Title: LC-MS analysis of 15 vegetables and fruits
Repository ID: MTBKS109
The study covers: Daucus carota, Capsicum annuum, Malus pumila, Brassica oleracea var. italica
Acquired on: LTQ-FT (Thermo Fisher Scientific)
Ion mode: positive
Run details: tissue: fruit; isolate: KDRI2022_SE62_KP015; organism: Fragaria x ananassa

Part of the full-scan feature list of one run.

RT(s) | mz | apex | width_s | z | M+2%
5284 | 967.422 | 1.1e4 | 30 | - | -
5284 | 1124.114 | 9.5e3 | 54 | - | -
5293 | 406.070 | 1.0e4 | 24 | - | -
5293 | 372.274 | 3.8e3 | 22 | - | -
5296 | 847.059 | 1.2e4 | 28 | - | -
5296 | 546.324 | 7.9e3 | 22 | - | -
5296 | 580.331 | 7.9e3 | 42 | - | -
5298 | 614.740 | 2.5e4 | 258 | - | -
5298 | 613.692 | 1.1e4 | 153 | - | -
5298 | 492.311 | 3.9e3 | 26 | - | -
5302 | 250.209 | 4.1e3 | 29 | - | -
5305 | 327.078 | 6.5e3 | 26 | - | -
5312 | 611.604 | 6.0e3 | 29 | - | -
5319 | 644.598 | 7.7e3 | 35 | - | -
5319 | 561.193 | 6.3e3 | 24 | - | -
5319 | 408.268 | 3.7e3 | 36 | - | -
5322 | 380.228 | 5.5e3 | 54 | - | -
5322 | 450.267 | 5.3e3 | 13 | - | -
5322 | 373.242 | 4.4e3 | 27 | - | -
5325 | 313.236 | 4.1e3 | 60 | - | -
5329 | 297.242 | 2.1e4 | 222 | - | -
5329 | 337.273 | 6.1e3 | 15 | - | -
5329 | 494.292 | 4.6e3 | 35 | - | -
5331 | 319.263 | 8.4e3 | 18 | - | -
5331 | 372.312 | 6.9e3 | 15 | - | -
5331 | 750.987 | 5.9e3 | 18 | - | -
5340 | 847.074 | 1.1e4 | 35 | - | -
5344 | 475.297 | 1.0e4 | 130 | - | -
5347 | 846.064 | 1.1e4 | 24 | 1 | -
5350 | 962.245 | 1.6e4 | 47 | - | -
5350 | 469.331 | 1.5e4 | 21 | - | -
5350 | 967.418 | 1.2e4 | 46 | - | -
5350 | 394.909 | 8.1e3 | 29 | - | -
5350 | 450.274 | 6.1e3 | 54 | - | -
5350 | 484.275 | 5.4e3 | 46 | - | -
5350 | 238.071 | 5.2e3 | 35 | - | -
5353 | 654.539 | 8.7e3 | 40 | - | -
5353 | 1124.118 | 7.7e3 | 29 | - | -
5353 | 892.546 | 7.2e3 | 17 | - | -
5358 | 436.254 | 6.0e3 | 35 | - | -
5364 | 512.276 | 5.5e3 | 18 | - | -
5364 | 372.274 | 4.8e3 | 18 | - | -
5369 | 620.439 | 1.1e4 | 22 | - | -
5369 | 298.244 | 4.7e3 | 45 | - | -
5374 | 300.289 | 3.2e4 | 48 | - | -
5374 | 846.068 | 8.6e3 | 21 | - | -
5379 | 667.601 | 1.3e4 | 50 | - | -
5379 | 487.341 | 1.1e4 | 18 | - | -
5379 | 239.211 | 5.8e3 | 107 | - | -
5383 | 747.087 | 2.0e4 | 107 | - | -
5383 | 283.282 | 8.8e3 | 54 | - | -
5383 | 655.546 | 5.6e3 | 38 | - | -
5383 | 414.227 | 3.3e3 | 33 | - | -
5387 | 964.824 | 1.6e4 | 40 | - | -
5387 | 576.412 | 1.0e4 | 27 | - | -
5387 | 641.574 | 4.8e3 | 33 | - | -
5394 | 804.485 | 1.8e4 | 27 | 1 | -
5397 | 613.692 | 1.2e4 | 56 | - | -
5402 | 808.627 | 1.9e4 | 38 | - | -
5402 | 674.483 | 1.9e4 | 491 | - | -
5402 | 610.567 | 1.7e4 | 130 | - | -
5402 | 745.537 | 8.2e3 | 50 | - | -
5406 | 991.672 | 7.4e4 | 33 | 1 | 16
5406 | 750.204 | 2.6e4 | 236 | - | -
5406 | 808.622 | 2.3e4 | 51 | 1 | -
5406 | 574.320 | 1.5e4 | 45 | - | -
5410 | 673.221 | 3.1e4 | 196 | - | -
5410 | 518.321 | 2.2e4 | 34 | 1 | -
5410 | 534.295 | 1.9e4 | 42 | - | -
5410 | 760.469 | 1.5e4 | 55 | - | -
5410 | 574.316 | 1.5e4 | 47 | - | -
5410 | 845.081 | 7.5e3 | 40 | - | -
5414 | 748.642 | 2.1e4 | 28 | - | -
5414 | 841.135 | 8.8e3 | 70 | - | -
5414 | 392.227 | 4.7e3 | 28 | - | -
5423 | 612.646 | 2.5e4 | 481 | - | -
5423 | 843.096 | 2.3e4 | 178 | - | -
5423 | 962.245 | 1.5e4 | 137 | - | -
5423 | 329.287 | 1.2e4 | 347 | - | -
5428 | 839.167 | 1.1e4 | 211 | - | -
5432 | 716.440 | 1.6e4 | 36 | - | -
5432 | 967.417 | 1.5e4 | 66 | - | -
5437 | 562.952 | 9.3e3 | 32 | - | -
5442 | 281.247 | 8.3e3 | 272 | - | -
5442 | 313.238 | 3.8e3 | 31 | - | -
5450 | 410.240 | 6.5e3 | 35 | - | -
5454 | 672.415 | 9.0e3 | 45 | - | -
5454 | 426.289 | 5.9e3 | 57 | - | -
5458 | 847.060 | 9.2e3 | 40 | - | -
5458 | 207.159 | 5.3e3 | 118 | - | -
5458 | 522.289 | 5.3e3 | 49 | - | -
5463 | 282.279 | 5.0e4 | 33 | 1 | -
5463 | 300.289 | 4.5e4 | 30 | 1 | -
5468 | 295.227 | 3.0e4 | 25 | - | -
5468 | 277.180 | 1.3e4 | 20 | - | -
5468 | 589.466 | 1.1e4 | 20 | - | -
5468 | 240.196 | 7.7e3 | 22 | - | -
5472 | 528.304 | 4.2e3 | 37 | - | -
5476 | 628.385 | 7.6e3 | 27 | - | -
5479 | 645.588 | 7.4e3 | 32 | - | -
5479 | 506.303 | 6.3e3 | 25 | - | -
5483 | 641.561 | 5.8e3 | 73 | - | -
5486 | 345.282 | 3.9e4 | 1196 | - | -
5486 | 613.691 | 1.3e4 | 113 | - | -
5486 | 654.537 | 7.7e3 | 22 | - | -
5486 | 406.243 | 5.5e3 | 21 | - | -
5490 | 524.306 | 6.1e3 | 56 | - | -
5499 | 665.402 | 2.3e4 | 17 | 1 | -
5499 | 299.221 | 1.4e4 | 18 | - | -
5499 | 299.138 | 7.9e3 | 25 | - | -
5499 | 392.228 | 5.1e3 | 54 | - | -
5503 | 376.286 | 9.6e3 | 22 | - | -
5508 | 967.419 | 1.4e4 | 74 | - | -
5508 | 888.535 | 9.5e3 | 30 | - | -
5508 | 354.319 | 7.0e3 | 111 | - | -
5512 | 282.279 | 5.1e4 | 34 | 1 | -
5512 | 300.289 | 4.1e4 | 34 | 1 | -
5512 | 751.763 | 6.7e3 | 34 | - | -
5512 | 352.303 | 4.2e3 | 57 | - | -
5516 | 653.531 | 1.9e4 | 123 | - | -
5516 | 654.526 | 6.2e3 | 30 | - | -
5516 | 484.278 | 5.3e3 | 58 | - | -
5516 | 454.267 | 4.3e3 | 29 | - | -
5524 | 342.255 | 5.3e3 | 16 | - | -
5532 | 299.222 | 1.9e4 | 26 | - | -
5532 | 325.258 | 5.8e3 | 25 | - | -
5532 | 506.297 | 5.1e3 | 29 | - | -
5536 | 536.267 | 1.7e4 | 13 | - | -
5539 | 522.250 | 3.0e4 | 24 | - | -
5539 | 505.223 | 1.4e4 | 20 | - | -
5542 | 1127.643 | 7.1e3 | 21 | - | -
5542 | 410.236 | 6.3e3 | 51 | - | -
5548 | 323.238 | 4.9e3 | 45 | - | -
5551 | 898.607 | 1.2e4 | 17 | - | -
5551 | 522.358 | 5.5e3 | 21 | - | -
5554 | 239.212 | 7.8e3 | 49 | - | -
5557 | 645.582 | 6.4e3 | 51 | - | -
5557 | 540.302 | 5.0e3 | 24 | - | -
5560 | 847.064 | 9.6e3 | 68 | - | -
5560 | 845.090 | 7.8e3 | 21 | - | -
5560 | 426.292 | 5.0e3 | 19 | - | -
5563 | 354.321 | 5.3e3 | 38 | - | -
5565 | 749.428 | 8.4e3 | 22 | - | -
5569 | 967.429 | 1.2e4 | 18 | - | -
5569 | 471.246 | 1.0e4 | 25 | - | -
5569 | 641.566 | 8.8e3 | 42 | - | -
5576 | 644.595 | 1.5e4 | 47 | - | -
5578 | 751.767 | 9.4e3 | 36 | - | -
5581 | 846.079 | 8.8e3 | 25 | - | -
5581 | 466.263 | 7.0e3 | 23 | - | -
5583 | 673.221 | 3.0e4 | 27 | - | -
5583 | 535.837 | 2.2e4 | 24 | - | -
5583 | 513.278 | 1.5e4 | 14 | - | -
5583 | 487.295 | 8.1e3 | 68 | - | -
5585 | 959.670 | 1.1e4 | 10 | - | -
5585 | 670.710 | 9.7e3 | 140 | - | -
5585 | 426.234 | 4.8e3 | 38 | - | -
5587 | 750.203 | 2.6e4 | 58 | - | -
5587 | 748.642 | 2.2e4 | 122 | - | -
5587 | 854.585 | 1.8e4 | 41 | 1 | -
5587 | 962.245 | 1.5e4 | 26 | - | -
5587 | 254.090 | 1.1e4 | 36 | - | -
5587 | 524.304 | 5.3e3 | 16 | - | -
5592 | 1120.594 | 9.8e3 | 16 | - | -
5592 | 654.534 | 8.3e3 | 36 | - | -
5594 | 613.691 | 1.2e4 | 29 | - | -
5594 | 408.280 | 3.5e3 | 11 | - | -
5596 | 454.266 | 6.8e3 | 59 | - | -
5596 | 295.227 | 5.5e3 | 26 | - | -
5598 | 455.352 | 7.2e4 | 67 | - | -
5601 | 810.558 | 2.8e4 | 35 | 1 | -
5601 | 847.057 | 1.0e4 | 48 | - | -
5601 | 466.264 | 6.8e3 | 17 | - | -
5604 | 677.021 | 4.1e4 | 642 | - | -
5604 | 438.344 | 1.2e4 | 46 | - | -
5607 | 466.269 | 6.7e3 | 57 | - | -
5610 | 512.273 | 4.7e4 | 22 | 1 | -
5610 | 675.749 | 3.4e4 | 120 | - | -
5610 | 535.838 | 3.0e4 | 22 | - | -
5610 | 964.825 | 2.0e4 | 186 | - | -
5610 | 438.271 | 4.2e3 | 12 | - | -
5612 | 437.341 | 3.8e4 | 49 | - | -
5614 | 671.963 | 2.0e4 | 551 | - | -
5614 | 1127.639 | 8.8e3 | 24 | - | -
5616 | 673.222 | 3.2e4 | 24 | - | -
5616 | 670.720 | 9.0e3 | 19 | - | -
5622 | 766.531 | 3.0e4 | 40 | - | -
5625 | 787.456 | 9.5e3 | 44 | - | -
5625 | 426.232 | 4.1e3 | 26 | - | -
5628 | 372.347 | 7.1e3 | 26 | - | -
5628 | 380.231 | 4.4e3 | 33 | - | -
5631 | 959.689 | 1.4e4 | 42 | - | -
5631 | 751.768 | 9.4e3 | 57 | - | -
5634 | 456.355 | 2.6e4 | 59 | - | -
5634 | 239.212 | 4.7e3 | 12 | - | -
5637 | 409.347 | 2.6e4 | 27 | - | -
5637 | 668.607 | 8.1e3 | 36 | - | -
5640 | 514.388 | 1.3e4 | 21 | - | -
5640 | 475.370 | 1.2e4 | 20 | - | -
5640 | 602.330 | 6.4e3 | 39 | - | -
5643 | 722.506 | 4.3e4 | 37 | 1 | -
5643 | 487.294 | 6.2e3 | 45 | - | -
5646 | 535.836 | 1.9e4 | 22 | - | -
5646 | 610.568 | 1.7e4 | 169 | - | -
5646 | 967.416 | 1.5e4 | 72 | - | -
5651 | 1120.602 | 1.4e4 | 148 | - | -
5651 | 847.070 | 1.1e4 | 80 | - | -
5651 | 654.526 | 6.9e3 | 55 | - | -
5655 | 745.534 | 1.1e4 | 22 | - | -
5655 | 845.066 | 9.9e3 | 64 | - | -
5655 | 279.159 | 9.0e3 | 39 | - | -
5655 | 354.318 | 5.0e3 | 64 | - | -
5659 | 541.371 | 6.3e4 | 24 | 1 | -
5659 | 673.220 | 3.6e4 | 134 | - | -
5659 | 679.487 | 1.8e4 | 30 | - | -
5659 | 190.050 | 1.2e4 | 30 | - | -
5659 | 813.661 | 1.1e4 | 16 | - | -
5662 | 557.344 | 5.0e4 | 27 | 1 | -
5662 | 614.739 | 3.1e4 | 396 | - | -
5662 | 600.325 | 1.1e4 | 56 | - | -
5662 | 700.416 | 8.5e3 | 35 | - | -
5662 | 611.605 | 8.2e3 | 44 | - | -
5665 | 747.088 | 2.3e4 | 187 | - | -
5665 | 279.232 | 7.1e3 | 68 | - | -
5668 | 678.478 | 5.6e4 | 43 | - | -
5668 | 699.400 | 1.8e4 | 33 | - | -
5668 | 834.642 | 1.5e4 | 64 | - | -
5670 | 661.447 | 9.0e3 | 27 | - | -
5673 | 680.484 | 7.4e3 | 16 | - | -
5673 | 522.289 | 7.4e3 | 74 | - | -
5678 | 437.342 | 2.2e4 | 27 | - | -
5678 | 427.357 | 1.5e4 | 27 | - | -
5678 | 613.693 | 1.5e4 | 80 | - | -
5678 | 804.657 | 1.1e4 | 19 | - | -
5682 | 455.352 | 6.6e4 | 25 | 1 | -
5682 | 514.388 | 2.4e4 | 27 | - | -
5682 | 699.409 | 1.6e4 | 22 | - | -
5682 | 1097.935 | 1.4e4 | 22 | - | -
5682 | 346.285 | 1.1e4 | 32 | - | -
5682 | 329.263 | 7.2e3 | 40 | - | -
5686 | 612.646 | 2.6e4 | 267 | - | -
5686 | 409.347 | 1.5e4 | 22 | - | -
5686 | 839.172 | 9.4e3 | 37 | - | -
5689 | 634.453 | 5.9e4 | 40 | 1 | -
5689 | 655.380 | 1.9e4 | 28 | - | -
5689 | 562.954 | 9.6e3 | 32 | - | -
5692 | 494.291 | 5.9e3 | 28 | - | -
5692 | 504.328 | 5.6e3 | 38 | - | -
5695 | 466.263 | 7.0e3 | 39 | - | -
5699 | 353.268 | 2.4e4 | 24 | - | -
5699 | 647.542 | 1.1e4 | 17 | - | -
5699 | 841.134 | 7.8e3 | 38 | - | -
5706 | 590.426 | 5.5e4 | 37 | 1 | -
5706 | 528.299 | 5.7e3 | 41 | - | -
5710 | 489.045 | 1.5e4 | 14 | - | -
5710 | 751.764 | 1.1e4 | 71 | - | -
5710 | 323.237 | 4.9e3 | 17 | - | -
5710 | 380.229 | 4.9e3 | 50 | - | -
5714 | 283.263 | 1.1e4 | 140 | - | -
5714 | 573.403 | 1.1e4 | 30 | - | -
5714 | 271.188 | 8.0e3 | 66 | - | -
5717 | 702.214 | 2.2e4 | 91 | 1 | 57
5717 | 611.353 | 1.8e4 | 47 | - | -
5717 | 510.290 | 7.7e3 | 33 | - | -
5720 | 512.274 | 9.0e3 | 51 | - | -
5720 | 846.070 | 8.4e3 | 44 | - | -
5720 | 595.392 | 7.6e3 | 44 | - | -
5720 | 613.365 | 5.5e3 | 18 | - | -
5720 | 494.302 | 5.1e3 | 23 | - | -
5723 | 951.841 | 8.2e3 | 60 | - | -
5723 | 470.263 | 6.5e3 | 37 | - | -
5723 | 705.215 | 6.4e3 | 15 | - | -
5726 | 522.292 | 6.1e3 | 43 | - | -
5726 | 602.344 | 6.1e3 | 33 | - | -
5726 | 637.541 | 5.4e3 | 37 | - | -
5729 | 641.567 | 1.5e4 | 101 | - | -
5729 | 671.541 | 8.5e3 | 36 | - | -
5729 | 484.274 | 7.6e3 | 44 | - | -
5729 | 207.159 | 5.5e3 | 88 | - | -
5732 | 410.239 | 8.8e3 | 113 | - | -
5735 | 546.401 | 4.2e4 | 39 | 1 | -
5735 | 567.327 | 1.3e4 | 44 | - | -
5735 | 565.569 | 7.3e3 | 27 | - | -
5739 | 529.375 | 1.2e4 | 30 | - | -
5739 | 557.342 | 1.1e4 | 15 | - | -
5739 | 380.226 | 5.9e3 | 43 | - | -
5743 | 501.378 | 3.6e4 | 24 | - | -
5743 | 536.415 | 2.3e4 | 21 | - | -
5743 | 962.243 | 1.6e4 | 109 | - | -
5743 | 953.849 | 7.2e3 | 43 | - | -
5747 | 748.644 | 2.2e4 | 28 | - | -
5747 | 847.071 | 9.7e3 | 43 | - | -
5747 | 568.332 | 8.7e3 | 39 | - | -
5747 | 281.247 | 7.0e3 | 64 | - | -
5750 | 675.751 | 3.1e4 | 50 | - | -
5750 | 523.301 | 7.8e3 | 38 | - | -
5753 | 502.374 | 4.0e4 | 39 | - | -
5753 | 516.390 | 6.8e3 | 24 | - | -
5756 | 507.330 | 8.7e3 | 35 | - | -
5756 | 450.265 | 8.0e3 | 52 | - | -
5759 | 485.346 | 1.3e4 | 36 | - | -
5761 | 458.348 | 2.3e4 | 36 | - | -
5761 | 490.337 | 7.5e3 | 53 | - | -
5761 | 352.304 | 5.9e3 | 13 | - | -
5761 | 480.278 | 5.4e3 | 56 | - | -
5761 | 426.290 | 4.3e3 | 28 | - | -
5763 | 503.377 | 1.5e4 | 32 | - | -
5763 | 454.266 | 7.3e3 | 102 | - | -
5763 | 688.515 | 7.1e3 | 15 | - | -
5763 | 512.271 | 6.9e3 | 22 | - | -
5766 | 668.606 | 1.2e4 | 89 | - | -
5766 | 313.238 | 7.9e3 | 46 | - | -
5766 | 642.567 | 6.1e3 | 15 | - | -
5766 | 468.281 | 5.5e3 | 19 | - | -
5768 | 671.964 | 2.0e4 | 98 | - | -
5768 | 441.321 | 1.2e4 | 32 | - | -
5768 | 466.266 | 9.7e3 | 55 | - | -
5768 | 472.364 | 7.8e3 | 40 | - | -
5768 | 510.294 | 6.5e3 | 58 | - | -
5768 | 470.264 | 5.6e3 | 18 | - | -
5771 | 967.417 | 1.4e4 | 60 | - | -
5771 | 353.269 | 9.8e3 | 28 | - | -
5771 | 279.231 | 6.7e3 | 92 | - | -
5771 | 436.255 | 5.2e3 | 22 | - | -
5771 | 458.278 | 4.8e3 | 22 | - | -
5775 | 644.496 | 6.9e3 | 18 | - | -
5778 | 568.332 | 6.2e3 | 81 | - | -
5781 | 675.749 | 3.4e4 | 46 | - | -
5781 | 964.824 | 2.0e4 | 64 | - | -
5781 | 414.322 | 1.3e4 | 34 | - | -
5781 | 670.707 | 1.1e4 | 95 | - | -
5781 | 1124.114 | 8.8e3 | 21 | - | -
5784 | 205.195 | 5.7e4 | 25 | 1 | -
5784 | 959.688 | 1.4e4 | 26 | - | -
5784 | 668.612 | 1.2e4 | 59 | - | -
5784 | 751.778 | 1.1e4 | 32 | - | -
5787 | 846.068 | 1.1e4 | 30 | - | -
5787 | 847.057 | 1.0e4 | 32 | - | -
5787 | 484.276 | 8.7e3 | 137 | - | -
5787 | 463.303 | 8.0e3 | 34 | - | -
5787 | 672.805 | 5.0e3 | 15 | - | -
5789 | 908.651 | 1.5e4 | 19 | - | -
5791 | 959.676 | 1.3e4 | 50 | - | -
5791 | 839.167 | 1.1e4 | 37 | - | -
5791 | 426.233 | 7.5e3 | 12 | - | -
5796 | 611.604 | 6.8e3 | 43 | - | -
5800 | 674.482 | 1.8e4 | 92 | - | -
5800 | 671.549 | 8.9e3 | 42 | - | -
5803 | 865.623 | 9.5e3 | 21 | - | -
5803 | 299.258 | 8.2e3 | 30 | - | -
5805 | 500.278 | 6.8e3 | 26 | - | -
5808 | 864.631 | 2.0e4 | 26 | - | -
5808 | 600.470 | 1.4e4 | 18 | - | -
5808 | 959.674 | 1.1e4 | 30 | - | -
5808 | 281.247 | 6.3e3 | 91 | - | -
5811 | 952.579 | 1.4e4 | 32 | 1 | -
5811 | 642.568 | 7.7e3 | 18 | - | -
5811 | 391.284 | 5.7e3 | 112 | - | -
5814 | 673.220 | 3.3e4 | 184 | - | -
5816 | 524.300 | 4.7e3 | 15 | - | -
5816 | 498.278 | 4.4e3 | 15 | - | -
5818 | 482.261 | 8.0e3 | 27 | - | -
5818 | 410.239 | 6.8e3 | 49 | - | -
5821 | 496.270 | 4.5e3 | 30 | - | -
5821 | 422.238 | 4.1e3 | 14 | - | -
5824 | 328.274 | 3.9e4 | 678 | - | -
5824 | 671.556 | 8.0e3 | 22 | - | -
5828 | 654.520 | 8.0e3 | 23 | - | -
5830 | 524.309 | 5.4e3 | 13 | - | -
5830 | 271.188 | 5.3e3 | 71 | - | -
5830 | 338.345 | 4.8e3 | 15 | - | -
5833 | 644.495 | 1.1e4 | 50 | - | -
5833 | 671.547 | 1.0e4 | 32 | - | -
5833 | 428.339 | 9.0e3 | 46 | - | -
5836 | 820.596 | 2.6e4 | 23 | - | -
5836 | 908.549 | 1.6e4 | 38 | 1 | -
5838 | 522.293 | 4.9e3 | 26 | - | -
5841 | 613.692 | 1.3e4 | 32 | - | -
5841 | 839.163 | 9.6e3 | 36 | - | -
5844 | 748.642 | 2.2e4 | 56 | - | -
5844 | 962.241 | 1.5e4 | 21 | - | -
5847 | 864.527 | 2.0e4 | 33 | - | -
5847 | 1073.332 | 7.5e3 | 18 | - | -
5847 | 410.240 | 4.8e3 | 19 | - | -
5850 | 512.274 | 1.0e4 | 46 | - | -
5850 | 663.445 | 8.2e3 | 30 | - | -
5850 | 522.355 | 8.1e3 | 44 | - | -
5854 | 425.214 | 7.1e4 | 21 | 1 | -
5854 | 487.301 | 6.1e4 | 21 | 1 | -
5854 | 329.159 | 5.4e4 | 21 | 1 | -
5854 | 441.188 | 4.9e4 | 21 | 1 | -
5854 | 776.572 | 3.1e4 | 24 | 1 | -
5854 | 259.154 | 1.9e4 | 19 | - | -
5854 | 473.285 | 1.5e4 | 21 | - | -
5854 | 434.275 | 1.4e4 | 25 | - | -
5854 | 565.565 | 1.1e4 | 19 | - | -
5854 | 420.260 | 1.1e4 | 21 | - | -
5854 | 406.245 | 5.9e3 | 24 | - | -
5857 | 361.222 | 3.6e4 | 21 | - | -
5857 | 542.317 | 6.1e3 | 41 | - | -
